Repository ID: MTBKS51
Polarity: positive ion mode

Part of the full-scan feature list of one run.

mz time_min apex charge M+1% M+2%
479.429 15.57 1.2e2 - - -
505.445 15.57 1.1e2 - - -
587.523 15.57 9.0e1 - - -
613.527 15.57 7.1e1 - - -
440.421 15.57 6.8e1 - - -
570.580 15.57 6.0e1 - - -
704.688 15.57 5.7e1 - - -
499.385 15.57 5.6e1 - - -
497.479 15.58 1.6e2 - - -
516.445 15.58 1.5e2 - - -
474.395 15.58 7.9e1 - - -
380.319 15.58 7.2e1 - - -
472.480 15.58 5.8e1 - - -
357.262 15.58 5.3e1 - - -
638.638 15.58 1.0e2 - - -
631.580 15.58 7.8e1 - - -
429.317 15.58 4.6e1 - - -
444.449 15.58 4.3e1 - - -
683.610 15.58 3.9e1 - - -
751.512 15.58 3.7e1 - - -
559.490 15.59 1.2e2 - - -
485.374 15.59 9.5e1 - - -
664.652 15.59 8.1e1 - - -
443.336 15.59 7.0e1 - - -
582.481 15.59 6.6e1 - - -
597.486 15.59 5.1e1 - - -
419.324 15.59 4.3e1 - - -
688.508 15.59 4.0e1 - - -
437.374 15.60 8.4e1 - - -
487.370 15.60 7.8e1 - - -
449.374 15.60 7.8e1 - - -
663.627 15.60 6.1e1 - - -
660.486 15.60 5.3e1 - - -
675.628 15.60 4.9e1 - - -
291.253 15.60 4.9e1 - - -
472.363 15.60 4.4e1 - - -
693.655 15.60 3.8e1 - - -
644.589 15.61 1.3e2 1 58 -
624.617 15.61 1.3e2 - - -
621.591 15.61 9.5e1 - - -
514.432 15.61 9.3e1 - - -
463.395 15.61 8.6e1 - - -
514.517 15.61 7.0e1 - - -
500.406 15.61 6.4e1 - - -
286.907 15.61 5.0e1 - - -
458.356 15.61 4.6e1 - - -
790.571 15.61 4.2e1 - - -
920.689 15.61 3.6e1 - - -
467.427 15.62 1.1e2 - - -
396.332 15.62 1.1e2 - - -
491.424 15.62 1.1e2 - - -
517.444 15.62 8.6e1 - - -
554.448 15.62 7.6e1 - - -
408.354 15.62 7.1e1 - - -
449.378 15.62 6.5e1 - - -
696.628 15.62 5.6e1 - - -
677.661 15.62 5.0e1 - - -
165.993 15.62 4.4e1 - - -
714.676 15.62 4.2e1 - - -
352.292 15.62 3.6e1 - - -
542.444 15.63 1.5e2 - - -
186.981 15.63 1.3e2 - - -
531.456 15.63 1.1e2 - - -
603.551 15.63 1.1e2 - - -
585.494 15.63 8.8e1 - - -
485.380 15.63 8.4e1 - - -
473.361 15.63 7.6e1 - - -
686.637 15.63 7.3e1 - - -
282.277 15.63 7.1e1 - - -
486.494 15.63 6.3e1 - - -
428.407 15.63 6.2e1 - - -
353.287 15.63 5.3e1 - - -
397.335 15.63 5.0e1 - - -
453.785 15.63 4.1e1 - - -
413.378 15.63 3.8e1 - - -
313.236 15.63 3.7e1 - - -
596.594 15.64 1.5e2 - - -
595.577 15.64 1.1e2 - - -
541.537 15.64 1.0e2 - - -
559.495 15.64 1.0e2 - - -
488.406 15.64 9.7e1 - - -
462.393 15.64 9.5e1 - - -
657.593 15.64 6.2e1 - - -
611.622 15.64 5.2e1 - - -
691.656 15.64 4.9e1 - - -
471.352 15.64 4.5e1 - - -
732.559 15.64 4.4e1 - - -
648.625 15.64 1.5e2 1 53 -
438.386 15.64 1.3e2 - - -
571.472 15.64 1.2e2 - - -
623.611 15.64 9.0e1 - - -
377.303 15.64 6.5e1 - - -
616.436 15.64 5.4e1 - - -
349.278 15.64 4.8e1 - - -
402.291 15.64 3.8e1 - - -
302.895 15.64 3.7e1 - - -
365.275 15.64 3.5e1 - - -
589.534 15.65 1.3e2 - - -
601.533 15.65 1.2e2 - - -
425.364 15.65 6.7e1 - - -
746.539 15.65 6.2e1 - - -
624.629 15.66 1.2e2 - - -
633.591 15.66 9.7e1 - - -
635.614 15.66 9.3e1 - - -
654.584 15.66 8.4e1 - - -
366.313 15.66 8.2e1 1 31 51
437.376 15.66 7.6e1 - - -
384.348 15.66 7.6e1 - - -
612.638 15.66 4.2e1 - - -
393.319 15.66 4.0e1 - - -
533.365 15.66 3.9e1 - - -
453.775 15.66 3.4e1 - - -
612.535 15.67 1.3e2 - - -
499.499 15.67 8.8e1 - - -
514.425 15.67 7.8e1 - - -
643.580 15.67 6.4e1 - - -
707.474 15.67 4.9e1 - - -
636.624 15.68 1.5e2 - - -
642.561 15.68 1.3e2 - - -
502.425 15.68 1.2e2 - - -
626.557 15.68 1.0e2 - - -
597.606 15.68 6.9e1 - - -
501.409 15.68 5.9e1 - - -
469.346 15.68 4.8e1 - - -
639.648 15.68 4.3e1 - - -
680.688 15.68 4.1e1 - - -
747.556 15.68 4.1e1 - - -
683.602 15.68 3.8e1 - - -
738.645 15.68 3.7e1 - - -
603.546 15.69 1.2e2 - - -
456.445 15.69 1.0e2 - - -
647.609 15.69 7.9e1 - - -
442.432 15.69 6.8e1 - - -
682.614 15.69 6.7e1 - - -
472.370 15.69 6.7e1 - - -
582.475 15.69 6.7e1 - - -
570.586 15.69 6.1e1 - - -
419.330 15.69 5.1e1 - - -
666.568 15.69 4.5e1 - - -
724.627 15.69 4.4e1 - - -
706.703 15.69 3.9e1 - - -
717.573 15.69 3.9e1 - - -
605.563 15.69 1.4e2 - - -
609.595 15.69 1.1e2 - - -
658.619 15.69 9.4e1 - - -
631.587 15.69 9.1e1 - - -
380.326 15.69 6.6e1 - - -
625.518 15.69 4.8e1 - - -
158.965 15.69 4.3e1 - - -
398.362 15.69 3.5e1 - - -
626.567 15.70 1.4e2 - - -
445.320 15.70 1.3e2 - - -
599.515 15.70 1.1e2 - - -
543.448 15.70 1.0e2 - - -
515.421 15.70 7.6e1 - - -
461.371 15.70 7.1e1 - - -
367.310 15.70 4.6e1 - - -
716.691 15.70 4.3e1 - - -
286.908 15.70 4.2e1 - - -
351.263 15.70 3.7e1 - - -
414.397 15.70 3.7e1 - - -
410.353 15.71 1.2e2 - - -
284.910 15.71 9.9e1 - - -
657.567 15.71 8.0e1 - - -
540.427 15.71 6.6e1 - - -
408.359 15.71 6.4e1 - - -
354.289 15.71 5.1e1 - - -
273.169 15.71 4.9e1 - - -
652.545 15.71 4.4e1 - - -
339.341 15.71 4.4e1 - - -
493.447 15.72 1.3e2 - - -
585.506 15.72 8.1e1 - - -
542.552 15.72 7.1e1 - - -
669.275 15.72 6.1e1 - - -
677.644 15.72 6.1e1 - - -
692.691 15.72 5.3e1 - - -
790.583 15.72 4.9e1 - - -
489.331 15.72 4.9e1 - - -
363.285 15.72 4.8e1 - - -
656.582 15.73 1.2e2 - - -
615.551 15.73 8.4e1 - - -
637.628 15.73 8.1e1 - - -
141.960 15.73 7.9e1 - - -
688.653 15.73 7.1e1 - - -
744.558 15.73 4.6e1 - - -
610.167 15.73 3.6e1 - - -
627.552 15.74 7.9e1 - - -
415.299 15.74 5.8e1 - - -
663.459 15.74 4.6e1 - - -
547.492 15.75 1.5e2 - - -
541.536 15.75 1.2e2 - - -
555.550 15.75 1.1e2 - - -
467.423 15.75 1.1e2 - - -
449.379 15.75 8.1e1 - - -
442.423 15.75 6.8e1 - - -
675.636 15.75 6.5e1 - - -
457.448 15.75 5.5e1 - - -
291.248 15.75 5.1e1 - - -
575.386 15.75 4.7e1 - - -
584.602 15.75 4.6e1 - - -
